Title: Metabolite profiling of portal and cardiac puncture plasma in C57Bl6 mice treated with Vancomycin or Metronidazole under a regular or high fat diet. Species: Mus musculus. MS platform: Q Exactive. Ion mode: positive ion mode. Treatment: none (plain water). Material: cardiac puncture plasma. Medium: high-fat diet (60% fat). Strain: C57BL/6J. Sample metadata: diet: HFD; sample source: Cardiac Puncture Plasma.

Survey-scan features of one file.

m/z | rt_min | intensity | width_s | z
630.548 | 5.06 | 4.6e5 | 2 | 1
786.592 | 5.06 | 1.9e5 | 1 | -
157.071 | 5.07 | 1.7e5 | 2 | -
601.515 | 5.08 | 7.4e5 | 4 | 1
256.174 | 5.08 | 6.4e5 | 24 | -
342.137 | 5.08 | 4.2e5 | 2 | -
522.371 | 5.08 | 2.4e5 | 6 | -
168.122 | 5.08 | 2.0e5 | 68 | -
551.893 | 5.08 | 1.6e5 | 3 | -
603.530 | 5.09 | 2.4e6 | 3 | 1
466.172 | 5.09 | 2.8e5 | 3 | -
474.324 | 5.09 | 2.2e5 | 5 | -
80.020 | 5.09 | 2.6e6 | 7 | -
136.061 | 5.09 | 8.8e5 | 5 | -
551.391 | 5.09 | 2.5e5 | 6 | -
151.096 | 5.10 | 8.5e5 | 70 | -
631.444 | 5.10 | 3.3e5 | 5 | 2
483.373 | 5.10 | 1.7e5 | 1 | 2
575.499 | 5.10 | 1.3e6 | 3 | 1
152.056 | 5.10 | 3.6e5 | 4 | -
660.464 | 5.10 | 1.9e5 | 6 | 2
578.517 | 5.10 | 1.8e5 | 2 | -
602.425 | 5.11 | 4.8e5 | 6 | 1
159.030 | 5.11 | 3.6e5 | 9 | -
226.127 | 5.11 | 2.4e5 | 6 | -
577.515 | 5.11 | 2.6e5 | 4 | -
269.099 | 5.12 | 4.6e5 | 5 | -
80.027 | 5.12 | 2.4e5 | 6 | -
85.039 | 5.12 | 2.3e5 | 23 | -
196.125 | 5.12 | 1.8e5 | 29 | -
212.148 | 5.12 | 1.6e5 | 5 | -
239.147 | 5.13 | 1.6e6 | 24 | -
74.096 | 5.13 | 1.6e6 | 6 | -
202.052 | 5.13 | 2.5e5 | 4 | -
602.926 | 5.13 | 2.3e5 | 7 | -
416.282 | 5.14 | 2.4e5 | 7 | -
391.098 | 5.14 | 6.8e5 | 4 | 1
307.024 | 5.14 | 3.6e5 | 7 | -
390.102 | 5.14 | 2.1e5 | 5 | -
158.026 | 5.15 | 1.1e6 | 76 | -
